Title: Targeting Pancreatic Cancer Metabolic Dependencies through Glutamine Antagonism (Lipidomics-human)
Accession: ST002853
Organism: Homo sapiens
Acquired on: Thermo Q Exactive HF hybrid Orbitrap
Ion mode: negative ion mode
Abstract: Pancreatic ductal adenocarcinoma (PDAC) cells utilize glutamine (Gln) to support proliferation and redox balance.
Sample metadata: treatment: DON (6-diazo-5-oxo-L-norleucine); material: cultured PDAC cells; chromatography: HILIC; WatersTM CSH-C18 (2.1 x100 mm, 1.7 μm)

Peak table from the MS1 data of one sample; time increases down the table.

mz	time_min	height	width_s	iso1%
118.9408	25.06	5.2e4	23	-
121.4603	25.08	7.8e4	6	-
188.9865	25.08	7.5e4	11	-
77.7727	25.08	3.3e4	25	-
141.0078	25.08	3.2e4	11	-
77.7599	25.10	6.8e4	7	-
94.9625	25.10	6.4e4	11	-
156.9065	25.10	3.2e4	5	-
91.0052	25.10	2.9e4	33	-
185.9757	25.10	2.5e4	6	-
101.0030	25.12	4.6e4	9	-
609.7855	25.12	2.6e4	12	-
94.9963	25.14	5.1e4	18	-
77.7364	25.14	4.0e4	8	-
77.7586	25.14	3.5e4	5	-
121.4579	25.16	3.6e4	8	-
470.8355	25.16	3.5e4	20	-
154.9465	25.16	3.1e4	31	-
156.9772	25.16	2.4e4	25	-
123.9007	25.18	1.1e5	11	-
556.8041	25.18	3.7e4	37	-
114.9352	25.18	3.4e4	20	-
682.7628	25.18	2.1e4	16	-
114.9364	25.25	2.4e4	10	-
121.5013	25.25	2.1e4	10	-
397.8584	25.27	7.3e4	26	-
157.1227	25.27	2.2e4	210	-
361.8638	25.32	2.3e4	15	-
146.9647	25.34	1.0e5	17	-
107.9329	25.34	7.6e4	52	-
94.9632	25.34	6.4e4	11	-
90.9860	25.34	5.2e4	21	-
90.9549	25.34	4.2e4	7	-
125.8988	25.34	3.9e4	37	-
156.9075	25.34	2.6e4	21	-
414.8456	25.34	2.3e4	12	-
91.0056	25.34	2.0e4	15	-
308.8823	25.37	3.5e4	13	-
144.9746	25.37	3.3e4	11	-
235.9038	25.37	2.9e4	11	-
341.8676	25.37	2.7e4	13	-
255.9001	25.37	2.6e4	15	-
91.0370	25.37	2.2e4	13	-
194.9053	25.39	1.1e5	15	-
352.8633	25.39	2.6e4	13	-
456.8331	25.39	2.1e4	13	-
405.8451	25.39	2.1e4	11	-
350.8691	25.41	5.6e4	11	-
416.8405	25.41	4.8e4	13	-
372.8597	25.41	2.6e4	11	-
172.9571	25.44	1.1e5	29	-
310.8768	25.44	6.7e4	13	-
114.9367	25.44	4.1e4	24	-
410.8235	25.44	3.0e4	11	-
296.8728	25.44	2.5e4	7	-
450.8161	25.44	2.3e4	13	-
344.8522	25.46	3.6e4	11	-
121.4584	25.46	2.3e4	10	-
121.5023	25.46	2.3e4	14	-
278.8807	25.49	4.0e4	14	-
366.8429	25.49	3.7e4	11	-
432.8145	25.49	2.9e4	11	-
326.8507	25.53	5.8e4	11	-
114.9351	25.53	3.5e4	42	-
426.7973	25.53	2.4e4	10	-
178.9333	25.55	1.1e5	14	-
382.8167	25.55	3.8e4	12	-
448.7886	25.55	2.2e4	10	-
260.8791	25.58	1.2e5	13	-
96.9760	25.58	5.3e4	72	-
360.8261	25.58	3.0e4	11	-
93.0176	25.58	2.3e4	6	-
166.0534	25.60	1.2e5	48	3
342.8243	25.60	5.9e4	13	-
156.9511	25.60	2.8e4	23	-
91.0056	25.60	2.6e4	19	-
442.7714	25.60	2.1e4	12	-
74.9926	25.63	3.3e4	37	-
398.7906	25.63	2.9e4	16	-
156.9504	25.63	2.6e4	17	-
121.4599	25.63	2.5e4	21	-
169.0970	25.63	2.3e4	62	-
480.7357	25.65	2.4e4	17	-
116.9362	25.68	4.6e4	9	-
72.9800	25.68	4.0e4	9	-
96.0018	25.68	3.0e4	9	-
91.0369	25.68	2.5e4	9	-
93.0176	25.70	2.4e4	71	-
90.9544	25.72	5.4e4	30	-
95.9672	25.72	4.6e4	15	-
116.9819	25.72	3.5e4	7	-
94.9968	25.72	2.5e4	20	-
194.9069	25.75	4.2e4	23	-
414.7646	25.75	3.7e4	34	-
358.7984	25.77	1.0e5	34	4
182.9306	25.77	8.3e4	34	-
97.9825	25.80	1.2e5	22	-
116.9810	25.80	1.0e5	14	-
72.9797	25.80	6.5e4	9	-
96.0012	25.80	5.2e4	14	-
376.7698	25.80	4.4e4	22	-
91.0364	25.80	2.8e4	32	-
121.5039	25.80	2.7e4	16	-
77.7370	25.80	2.3e4	14	-
121.4585	25.80	2.3e4	8	-
160.9847	25.80	2.0e4	17	-
430.7384	25.82	4.1e4	22	-
125.8986	25.82	3.0e4	18	-
256.8597	25.82	2.7e4	25	-
154.9487	25.82	2.5e4	15	-
134.9144	25.82	2.5e4	28	-
117.9533	25.82	2.0e4	35	-
240.8562	25.82	2.0e4	18	-
336.8165	25.87	6.3e4	18	-
94.9626	25.87	5.8e4	14	-
91.0050	25.87	2.9e4	17	-
512.6836	25.87	2.5e4	21	-
134.9152	25.87	2.4e4	26	-
432.7363	25.87	2.4e4	19	-
77.7596	25.87	2.4e4	14	-
121.5044	25.87	2.0e4	18	-
374.7722	25.89	1.4e5	19	3
210.8808	25.89	3.0e4	18	-
72.9797	25.91	6.4e4	18	-
336.8077	25.91	4.3e4	34	-
496.7097	25.91	3.1e4	29	-
121.5053	25.91	2.8e4	11	-
121.4605	25.91	2.7e4	17	-
174.9145	25.91	2.3e4	24	-
116.9817	25.93	8.3e4	10	-
116.9361	25.93	8.0e4	7	-
72.9576	25.93	5.3e4	8	-
94.9966	25.93	4.9e4	10	-
96.0019	25.93	3.8e4	14	-
236.9281	25.93	3.2e4	10	-
91.0370	25.93	2.5e4	30	-
392.7737	25.93	2.5e4	34	-
162.9471	25.93	2.3e4	15	-
77.7601	25.96	2.1e4	7	-
95.9677	25.98	5.2e4	14	-
91.0051	25.98	2.7e4	26	-
121.4618	25.98	2.2e4	8	-
94.9626	26.00	6.1e4	7	-
125.8986	26.00	3.6e4	10	-
194.9073	26.00	2.7e4	10	-
116.9810	26.03	9.9e4	15	-
121.5060	26.03	2.2e4	16	-
94.9961	26.05	5.6e4	49	-
114.9355	26.05	2.8e4	36	-
121.4626	26.07	2.1e4	14	-
121.5072	26.07	2.0e4	14	-
169.0976	26.14	2.8e4	62	-
458.7453	26.14	2.5e4	12	-
125.8988	26.16	2.8e4	25	-
178.9336	26.16	2.5e4	32	-
376.7998	26.19	3.4e4	17	-
442.7715	26.21	2.2e4	15	22
154.9591	26.21	2.2e4	15	-
121.4595	26.21	2.0e4	6	-
121.5034	26.21	2.0e4	6	-
260.8791	26.23	6.7e4	23	-
320.8335	26.23	2.8e4	21	-
326.8508	26.25	2.4e4	18	-
294.8545	26.25	2.3e4	19	-
238.8882	26.28	1.4e5	28	-
360.8263	26.28	3.2e4	17	-
272.8638	26.28	2.3e4	32	-
191.0192	26.28	2.3e4	19	-
382.8169	26.28	2.1e4	14	-
164.9380	26.32	2.7e4	14	-
121.4626	26.32	2.1e4	10	-
162.9592	26.37	3.7e4	10	-
278.8808	26.42	5.4e4	24	-
244.9051	26.42	4.4e4	23	-
344.8524	26.42	2.8e4	38	-
146.9646	26.42	2.7e4	11	-
94.9632	26.44	7.2e4	63	-
96.9761	26.44	5.2e4	44	-
168.9605	26.44	2.4e4	21	-
121.5066	26.44	2.2e4	14	-
90.9857	26.46	5.9e4	39	-
154.9464	26.46	4.1e4	83	-
146.9649	26.51	5.7e4	43	-
114.9366	26.53	5.0e4	25	-
190.9180	26.53	2.8e4	25	-
121.5047	26.58	2.1e4	14	-
107.9329	26.60	5.3e4	158	-
94.9967	26.60	4.0e4	31	-
121.4609	26.60	2.2e4	22	-
91.0370	26.60	2.0e4	22	-
168.9603	26.62	2.6e4	7	-
114.9366	26.65	4.6e4	7	-
172.9696	26.67	3.7e4	25	-
154.9585	26.67	3.5e4	36	-
91.0055	26.67	2.5e4	69	-
188.9387	26.67	2.4e4	24	-
191.0191	26.74	2.5e4	43	-
94.9749	26.74	2.3e4	73	-
168.9604	26.76	3.4e4	33	-
90.9546	26.79	6.1e4	53	-
121.5037	26.79	2.1e4	25	-
95.0088	26.81	2.0e4	49	-
154.9587	26.93	4.6e4	39	-
90.9860	26.95	6.0e4	15	-
162.9593	26.97	8.5e4	86	-
114.9364	26.97	5.8e4	7	-
188.9387	26.97	2.1e4	47	-
118.0078	27.07	3.6e4	72	-
125.8988	27.07	2.3e4	44	-
90.9862	27.16	5.6e4	12	-
94.9966	27.16	4.1e4	6	-
95.0088	27.16	2.1e4	6	-
121.5035	27.23	2.2e4	11	-
121.4590	27.23	2.1e4	15	-
90.9858	27.25	6.3e4	10	-
91.0365	27.25	2.5e4	43	-
95.0083	27.25	2.4e4	39	-
125.8990	27.25	2.3e4	13	-
172.9696	27.30	4.0e4	46	-
112.9844	27.30	2.1e4	35	-
90.9548	27.32	6.2e4	19	-
91.0051	27.32	2.5e4	11	-
121.5052	27.37	2.1e4	17	-
146.9649	27.41	5.7e4	64	-
93.0176	27.41	2.6e4	55	-
121.4598	27.44	2.1e4	11	-
121.5036	27.50	2.1e4	11	-
114.9367	27.57	5.9e4	33	-
125.8986	27.57	2.4e4	19	-
94.9751	27.60	2.5e4	58	-
94.9967	27.62	3.8e4	6	-
285.8775	27.67	2.9e4	188	-
121.4604	27.71	2.1e4	12	-
172.9695	27.73	4.0e4	26	-
90.9855	27.76	4.0e4	18	-
191.0190	27.76	2.5e4	63	-
114.9351	27.78	2.1e4	10	-
90.9859	27.80	6.1e4	33	-
90.9544	27.83	6.1e4	6	-
114.9367	27.83	5.0e4	13	-
168.9604	27.87	3.8e4	44	-
93.0176	27.87	2.0e4	6	-
154.9460	27.90	3.7e4	13	-
91.0054	27.92	2.6e4	37	-
121.4597	27.97	2.0e4	8	-
91.0367	28.06	2.5e4	27	-
93.0176	28.06	2.5e4	26	-
121.4615	28.06	2.1e4	17	-
114.9367	28.13	6.2e4	24	-
94.9754	28.15	2.2e4	10	-
94.9750	28.20	2.7e4	56	-
121.5047	28.20	2.1e4	10	-
90.9549	28.22	6.2e4	31	-
118.0080	28.27	2.9e4	25	-
121.4633	28.29	2.1e4	11	-
90.9861	28.34	6.4e4	24	-
114.9366	28.36	5.6e4	14	-
154.9467	28.41	3.2e4	25	-
93.0176	28.41	2.4e4	8	-
118.9324	28.45	2.2e4	49	-
121.4637	28.48	2.1e4	14	-
162.9593	28.50	6.3e4	31	-
121.5079	28.52	2.1e4	8	-
162.9592	28.57	5.5e4	26	-
90.9857	28.59	6.4e4	14	-
95.0086	28.59	2.7e4	31	-
94.9966	28.64	4.1e4	15	-
93.0176	28.64	2.3e4	13	-
118.9325	28.66	2.1e4	19	-
121.4608	28.66	2.1e4	6	-
114.9367	28.71	6.6e4	25	-
90.9863	28.73	5.9e4	33	-
90.9545	28.80	6.3e4	12	-
94.9749	28.80	2.7e4	26	-
93.0176	28.80	2.6e4	7	-
172.9696	28.82	5.3e4	76	-
154.9468	28.87	3.2e4	21	-
121.4632	28.87	2.1e4	15	-
90.9859	28.89	6.4e4	28	-
107.9329	28.89	4.1e4	60	-
93.0176	28.91	2.2e4	7	-
93.0176	28.98	2.4e4	7	-
121.4642	28.98	2.1e4	4	-
91.0364	29.08	2.9e4	47	-
121.4633	29.10	2.1e4	17	-
154.9466	29.19	2.5e4	11	-
121.5077	29.19	2.1e4	22	-
94.9750	29.22	2.7e4	15	-
93.0176	29.24	3.0e4	8	-
114.9367	29.31	6.6e4	24	-
121.4651	29.33	2.1e4	14	-
154.9588	29.36	6.2e4	135	-
96.9761	29.36	5.2e4	121	-
94.9968	29.38	2.7e4	18	-
90.9545	29.40	6.4e4	22	-
93.0176	29.40	2.5e4	8	-
121.5097	29.40	2.1e4	13	-
90.9855	29.43	5.2e4	8	-
94.9750	29.52	2.8e4	31	-
93.0176	29.54	2.8e4	8	-
114.9366	29.59	6.3e4	11	-
121.4666	29.63	2.1e4	7	-
93.0176	29.66	2.7e4	11	-
121.4657	29.70	2.0e4	11	-
114.9366	29.75	6.7e4	11	-
90.9544	29.79	6.5e4	15	-
90.9859	29.84	6.2e4	7	-
121.5103	29.93	2.1e4	8	-
121.4679	29.96	2.1e4	11	-
